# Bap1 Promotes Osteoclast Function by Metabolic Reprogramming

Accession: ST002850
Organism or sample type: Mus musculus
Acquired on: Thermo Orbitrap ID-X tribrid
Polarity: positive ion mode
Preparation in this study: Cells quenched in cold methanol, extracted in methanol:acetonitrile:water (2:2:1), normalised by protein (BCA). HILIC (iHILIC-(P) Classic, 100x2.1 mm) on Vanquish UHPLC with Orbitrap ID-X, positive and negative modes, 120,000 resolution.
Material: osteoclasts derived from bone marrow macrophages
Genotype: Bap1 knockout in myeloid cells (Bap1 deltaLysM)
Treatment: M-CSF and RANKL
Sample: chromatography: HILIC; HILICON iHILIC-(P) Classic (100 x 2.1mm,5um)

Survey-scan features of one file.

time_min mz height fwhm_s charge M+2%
5.59 108.011 4.1e5 10 - -
5.59 495.110 2.7e5 9 1 -
5.62 120.066 3.2e6 10 1 -
5.62 168.077 7.4e5 7 1 -
5.62 74.060 3.9e5 10 - -
5.62 258.110 3.7e5 10 - -
5.62 126.025 2.8e5 15 - -
5.65 723.114 5.2e5 8 1 -
5.65 848.129 1.7e5 8 - -
5.67 598.100 7.0e5 7 1 7
5.67 136.062 5.9e5 5 1 -
5.67 185.165 4.0e5 17 1 -
5.67 473.085 2.0e5 8 - -
5.70 348.070 3.2e7 10 1 1
5.70 559.158 9.5e5 10 1 4
5.70 349.068 5.7e5 8 - -
5.70 820.148 2.1e5 8 1 -
5.73 695.134 1.2e6 7 1 4
5.73 426.048 3.0e5 8 1 -
5.73 370.052 2.6e5 10 1 -
5.73 348.060 1.8e5 10 - -
5.76 132.066 1.2e6 7 - -
5.76 122.081 3.1e5 8 - -
5.76 378.177 2.1e5 8 - -
5.79 326.108 9.8e5 8 1 -
5.79 290.087 7.9e5 8 1 -
5.79 308.097 3.7e5 8 - -
5.82 132.077 2.7e7 5 - -
5.82 90.055 1.3e6 5 - -
5.84 308.091 1.5e6 15 1 4
5.84 156.077 9.5e5 12 1 -
5.84 473.161 2.1e5 9 - -
5.87 148.061 1.4e7 12 1 1
5.87 132.074 9.7e5 14 - -
5.87 110.071 3.6e5 21 - -
5.87 132.082 3.6e5 7 - -
5.87 90.091 1.8e5 15 - -
5.90 90.055 4.9e6 7 1 -
5.90 130.050 2.3e6 15 - -
5.90 132.080 1.1e6 17 1 56
5.90 148.060 6.3e5 17 - -
5.90 102.055 5.9e5 12 - -
5.90 132.081 4.1e5 17 - -
5.93 132.077 1.5e8 5 1 -
5.93 133.080 7.5e6 14 1 -
5.93 389.180 1.8e6 9 1 -
5.93 133.074 1.5e6 12 1 -
5.93 263.146 1.2e6 9 1 -
5.93 104.107 7.0e5 10 - -
5.93 362.084 3.9e5 12 - -
5.93 284.107 3.4e5 10 - -
5.93 258.118 3.3e5 10 - -
5.93 173.478 2.7e5 10 - -
5.96 258.110 4.1e7 10 1 1
5.96 515.213 6.3e5 10 1 -
5.96 280.092 2.6e5 12 - -
5.96 132.086 2.1e5 10 - -
5.96 132.066 2.0e5 14 - -
5.99 90.055 4.2e6 10 1 -
5.99 110.027 1.9e6 10 - -
5.99 114.066 1.2e6 17 1 -
5.99 129.066 5.6e5 7 - -
5.99 132.084 2.2e5 14 - -
6.04 345.078 4.2e5 9 1 -
6.07 113.107 2.1e5 12 - -
6.10 249.108 2.5e5 9 1 -
6.13 147.076 1.3e7 5 1 1
6.13 130.050 9.5e6 7 1 -
6.13 134.045 3.6e6 9 1 -
6.13 84.044 1.7e6 7 1 -
6.13 133.061 8.2e5 11 1 -
6.13 102.128 5.9e5 14 1 -
6.13 217.129 3.0e5 9 1 -
6.13 116.034 2.1e5 9 - -
6.16 664.117 5.3e6 11 1 5
6.16 88.039 5.5e5 9 - -
6.16 101.071 2.8e5 9 - -
6.19 130.050 7.9e6 7 1 -
6.19 84.045 1.4e6 7 1 -
6.19 212.095 8.2e5 9 - -
6.22 146.093 1.1e6 9 1 -
6.22 123.055 2.3e5 23 1 -
6.25 271.153 2.0e6 9 2 -
6.25 541.298 7.4e5 11 1 4
6.25 156.042 2.3e5 11 - -
6.25 88.112 1.8e5 11 - -
6.28 132.077 5.0e6 13 - -
6.28 90.055 4.9e6 9 1 -
6.28 104.071 1.2e6 11 1 -
6.28 87.044 4.8e5 11 1 -
6.28 86.060 3.7e5 11 - -
6.34 367.139 7.0e5 9 1 -
6.34 106.050 3.7e5 7 - -
6.37 184.073 1.8e7 11 1 1
6.37 212.095 1.1e6 20 1 5
6.40 325.043 1.0e6 11 1 -
6.40 262.051 4.0e5 14 - -
6.43 122.096 3.6e5 16 - -
6.46 203.114 4.4e6 5 1 1
6.46 205.082 3.4e5 9 1 -
6.46 118.061 2.0e5 9 - -
6.49 132.077 1.5e6 7 - -
6.52 216.063 2.1e6 9 1 1
6.52 175.108 7.0e5 7 1 -
6.52 198.053 2.4e5 11 1 -
6.52 431.119 1.9e5 9 - -
6.55 102.128 5.6e5 21 - -
6.55 191.066 2.5e5 7 1 -
6.58 122.096 4.0e5 9 - -
6.58 260.053 2.5e5 9 - -
6.61 309.129 2.2e5 9 1 -
6.64 122.097 3.4e5 7 - -
6.73 88.112 2.6e5 27 - -
6.75 212.043 5.1e5 7 1 -
6.75 144.982 3.3e5 27 - -
6.75 706.066 2.4e5 9 1 6
6.78 608.089 7.3e5 11 1 5
6.84 132.077 1.2e6 13 - -
6.84 144.982 3.1e5 11 - -
6.90 142.026 2.6e6 9 1 1
6.90 184.073 6.4e5 14 1 -
6.90 283.045 3.5e5 9 1 -
6.90 756.173 1.7e5 9 1 -
6.93 615.155 1.9e6 9 1 5
6.93 212.095 8.7e5 7 - -
6.93 92.037 4.5e5 41 - -
6.93 258.110 2.7e5 20 1 -
6.99 324.059 8.2e5 14 1 1
6.99 112.051 2.2e5 11 1 -
6.99 268.049 1.8e5 13 1 -
7.05 569.056 1.7e5 11 1 -
7.08 428.037 7.7e6 11 1 2
7.08 212.095 1.3e6 24 1 4
7.08 197.176 4.5e5 7 1 -
7.08 450.019 1.9e5 11 1 -
7.08 855.066 1.9e5 7 1 -
7.11 88.112 6.4e5 14 1 -
7.11 106.086 2.5e5 9 - -
7.17 122.097 4.3e5 16 - -
7.20 218.125 1.8e5 9 1 -
7.27 447.068 4.2e5 8 1 -
7.27 144.982 3.2e5 28 - -
7.36 230.186 2.2e5 11 1 -
7.39 399.145 5.0e5 13 1 5
7.42 584.089 9.9e5 9 1 4
7.42 405.009 7.5e5 9 1 3
7.42 102.128 3.1e5 36 1 -
7.46 276.155 7.2e5 9 1 -
7.46 122.097 3.9e5 11 - -
7.46 152.057 2.0e5 6 - -
7.49 364.065 2.2e6 9 1 2
7.52 74.096 2.7e5 9 1 -
7.58 74.097 1.8e5 13 1 -
7.64 427.095 1.0e6 9 1 8
7.64 122.096 4.7e5 26 - -
7.64 92.037 3.8e5 24 - -
7.67 405.009 7.8e5 9 1 3
7.67 422.036 6.7e5 9 1 2
7.74 654.186 1.8e5 9 1 7
7.86 508.003 2.1e6 9 1 3
7.86 529.973 3.4e5 9 1 13
7.96 104.107 8.4e6 6 1 -
7.96 242.642 4.4e5 11 2 -
7.99 104.106 6.9e5 9 - -
7.99 744.083 4.6e5 11 1 6
7.99 186.160 4.3e5 9 1 -
7.99 404.026 2.7e5 9 1 -
8.05 92.037 3.3e5 14 - -
8.11 104.107 2.1e7 9 1 -
8.11 68.128 2.4e5 7 - -
8.14 613.159 1.1e7 10 1 7
8.14 68.129 2.2e5 9 - -
8.17 307.083 1.9e5 12 2 -
8.19 212.095 7.3e5 20 - -
8.19 68.129 2.0e5 7 - -
8.19 88.112 1.7e5 38 - -
8.25 176.971 2.4e5 9 - -
8.32 709.935 8.5e5 9 1 -
8.32 710.078 8.2e5 9 1 -
8.32 709.792 6.9e5 9 1 -
8.32 710.221 5.5e5 9 1 -
8.32 828.089 4.6e5 11 3 -
8.32 710.364 4.0e5 9 - -
8.32 827.922 2.8e5 11 3 -
8.32 621.319 1.9e5 9 - -
8.35 709.649 2.4e5 9 1 -
8.41 104.107 4.7e6 11 - -
8.41 212.095 7.8e5 9 1 -
8.41 176.971 4.5e5 9 - -
8.41 444.032 3.8e5 9 1 2
8.47 104.107 3.8e6 7 - -
8.47 484.976 1.7e5 9 1 -
8.53 104.107 4.7e6 8 1 -
8.57 104.107 4.8e6 13 1 -
8.60 104.107 4.8e6 8 1 -
8.60 260.197 9.1e5 11 1 -
8.60 176.971 5.9e5 25 - -
8.60 144.982 3.1e5 9 - -
8.60 352.935 2.2e5 115 1 -
8.63 122.097 4.2e5 9 - -
8.63 105.110 2.9e5 11 - -
8.72 122.097 4.7e5 6 - -
8.76 144.982 3.5e5 19 - -
9.01 144.982 3.6e5 21 - -
9.04 122.096 4.8e5 19 - -
9.04 176.971 4.1e5 10 - -
9.11 212.095 2.8e5 15 - -
9.17 144.982 3.0e5 13 - -
9.23 203.150 2.9e5 11 1 -
9.27 132.077 5.2e5 8 1 1
9.27 176.971 4.3e5 42 - -
9.33 92.037 2.8e5 19 - -
9.33 138.091 1.7e5 33 - -
9.36 122.097 4.9e5 42 - -
9.39 137.071 2.1e5 15 1 -
9.49 189.160 2.4e5 11 1 -
9.55 98.071 2.3e5 21 - -
9.55 138.091 1.8e5 27 - -
9.71 123.055 2.2e5 29 - -
9.78 144.982 2.7e5 12 - -
9.84 212.095 2.7e5 88 1 -
9.87 115.087 3.1e5 10 1 -
9.94 115.087 3.3e5 17 1 -
9.97 144.982 3.4e5 21 - -
9.97 98.071 2.3e5 13 - -
9.97 123.055 1.9e5 13 - -
10.03 176.971 3.7e5 21 - -
10.13 144.982 3.2e5 10 - -
10.16 122.097 5.0e5 33 - -
10.16 92.037 2.4e5 33 - -
10.26 257.933 6.7e5 8 - -
10.32 144.982 2.7e5 8 - -
10.32 98.071 1.9e5 12 - -
10.45 147.113 5.3e5 12 1 -
10.45 130.086 1.8e5 12 1 -
10.48 122.097 5.0e5 8 - -
10.61 175.119 2.3e6 11 1 -
10.71 175.119 6.5e6 8 1 -
10.74 144.982 3.1e5 11 - -
10.80 122.097 4.4e5 13 - -
10.83 176.971 4.0e5 29 1 -
10.99 144.982 2.9e5 10 - -
11.12 144.982 3.7e5 25 - -
11.19 144.982 3.4e5 8 - -
11.19 98.071 2.1e5 8 - -
11.25 122.097 4.6e5 17 - -
11.25 98.071 2.5e5 23 1 1
11.31 176.971 3.6e5 29 - -
11.31 212.095 1.9e5 10 - -
11.35 138.091 2.0e5 83 - -
11.41 122.097 4.7e5 19 - -
11.48 144.982 3.5e5 24 - -
11.57 138.091 1.9e5 20 - -
11.60 122.097 4.6e5 6 - -
11.60 98.071 2.0e5 13 - -
11.64 220.935 1.8e5 24 - -
11.67 128.953 1.2e7 5 - -
11.67 234.918 3.9e6 5 - -
11.72 274.910 9.3e6 7 1 1
11.72 157.170 1.8e5 25 1 -
11.75 128.953 2.5e7 10 1 1
11.75 168.946 4.6e6 9 1 -
11.75 446.846 1.4e6 15 1 2
11.75 208.939 3.9e5 19 - -
11.75 486.839 3.8e5 14 1 -
11.75 552.811 2.9e5 12 1 -
11.75 526.883 2.2e5 15 1 -
11.75 698.793 2.1e5 14 - -
11.75 738.812 1.8e5 12 - -
11.78 128.953 2.5e7 5 1 1
11.78 234.918 9.5e6 10 1 1
11.78 340.882 5.4e6 15 1 1
11.78 380.875 2.3e6 15 1 -
11.78 424.864 1.5e6 15 1 2
11.78 402.882 1.1e6 15 1 3
11.78 318.900 9.4e5 15 1 2
11.78 486.865 7.2e5 15 1 4
11.78 570.847 6.6e5 15 1 4
11.78 508.847 5.4e5 15 1 -
11.78 592.829 4.5e5 15 1 2
11.78 654.830 4.5e5 14 1 5
11.78 530.829 3.8e5 15 - -
11.78 632.848 3.7e5 15 1 6
11.78 676.811 3.6e5 12 1 4
11.78 614.811 3.3e5 14 1 -
11.78 548.865 3.1e5 15 1 -
11.78 716.830 2.8e5 14 1 7
11.78 464.883 2.6e5 17 - -
11.81 128.952 1.3e6 7 1 13
11.81 274.906 3.0e5 12 - -
11.84 250.892 1.4e6 7 - -
11.84 184.920 4.6e5 7 - -
11.86 128.954 2.4e7 17 1 1
11.86 462.820 4.3e5 14 1 6
11.89 144.927 4.4e6 10 - -
11.89 290.884 2.9e6 17 - -
11.89 356.856 1.8e6 15 - -
11.89 396.848 7.6e5 15 1 8
11.89 440.838 3.9e5 14 1 7
11.89 418.856 3.1e5 17 1 6
11.89 334.874 3.1e5 17 - -
11.89 146.926 3.0e5 8 - -
11.89 524.821 2.5e5 14 1 -
11.89 502.839 2.3e5 14 1 -
11.89 586.821 2.2e5 12 1 6
11.89 670.803 1.9e5 12 1 9
11.92 200.894 2.1e5 8 - -
11.95 250.892 3.2e6 15 1 5
11.95 160.901 1.7e6 7 1 12
11.95 266.866 1.0e6 8 1 13
11.95 78.956 4.2e5 8 - -
11.95 292.882 1.8e5 17 - -
11.98 144.928 6.3e6 14 1 7
11.98 184.920 1.4e6 17 - -
11.98 306.858 9.2e5 15 1 13
11.98 372.830 5.9e5 14 1 12
11.98 412.822 2.9e5 15 1 14
11.98 478.794 1.7e5 14 - -
12.03 160.901 1.7e6 16 1 11
12.03 78.956 4.0e5 16 - -
12.12 128.954 1.1e7 10 - -
12.18 128.954 2.8e6 8 - -
12.21 122.097 4.1e5 32 - -
12.21 144.982 3.0e5 20 - -
12.31 98.071 2.2e5 25 - -
12.31 138.091 1.8e5 17 - -
12.34 144.982 3.3e5 14 - -
12.37 122.097 4.4e5 19 - -
12.37 212.095 1.8e5 21 - -
12.50 144.982 3.3e5 8 - -
12.60 212.095 2.0e5 14 - -
12.63 176.971 3.1e5 27 - -
12.70 98.071 1.9e5 10 - -
12.79 138.091 2.0e5 23 - -
12.89 122.097 4.5e5 12 - -
12.89 123.055 1.8e5 33 - -
12.92 144.982 3.5e5 21 - -
12.92 212.095 2.2e5 33 - -
12.92 98.071 2.2e5 35 - -
12.95 122.097 4.8e5 12 - -
13.02 138.091 1.8e5 12 - -
13.05 144.982 3.1e5 13 - -
13.18 138.091 1.9e5 37 - -
13.21 176.971 3.6e5 31 - -
13.21 123.055 1.7e5 25 - -
13.24 144.982 3.3e5 12 - -
13.27 122.097 4.4e5 27 - -
13.43 98.071 2.0e5 25 - -
13.53 144.982 2.9e5 14 - -
13.63 176.971 4.3e5 19 - -
13.63 144.982 2.7e5 10 - -
13.63 212.095 2.2e5 14 - -
13.63 123.055 1.9e5 14 - -
13.85 122.096 3.9e5 27 - -
13.85 144.982 2.7e5 29 - -
13.85 138.091 1.9e5 26 - -
13.85 98.071 1.9e5 16 - -
13.89 203.085 5.9e6 8 - -
13.89 176.971 5.6e5 27 - -
13.89 212.095 3.2e5 16 - -
13.96 98.071 1.7e5 17 - -
14.05 122.097 3.1e5 12 - -
14.12 123.055 2.0e5 23 - -
14.18 343.145 2.5e5 25 2 -
14.25 176.971 4.8e5 10 - -
14.31 212.095 3.0e5 21 - -
14.47 212.095 3.5e5 18 - -
14.47 123.055 2.0e5 29 - -
14.60 176.971 4.7e5 16 - -
14.67 123.055 2.0e5 12 - -
14.83 122.097 2.7e5 12 - -
14.96 144.982 2.5e5 23 - -
15.03 123.055 2.2e5 43 - -
15.06 122.097 3.6e5 14 - -
15.06 144.982 2.6e5 8 - -
15.19 176.971 4.7e5 39 - -
15.19 144.982 2.5e5 8 - -
15.22 122.097 4.0e5 21 - -
15.41 212.095 3.7e5 49 - -
15.45 122.097 4.1e5 35 - -
15.54 212.095 3.4e5 29 - -
15.57 144.982 2.2e5 10 - -
15.67 122.097 3.9e5 17 - -
15.67 123.055 2.1e5 25 - -
15.83 144.982 2.8e5 19 - -
15.90 122.096 3.8e5 8 - -
15.90 98.071 1.8e5 19 - -
15.90 138.091 1.7e5 29 - -
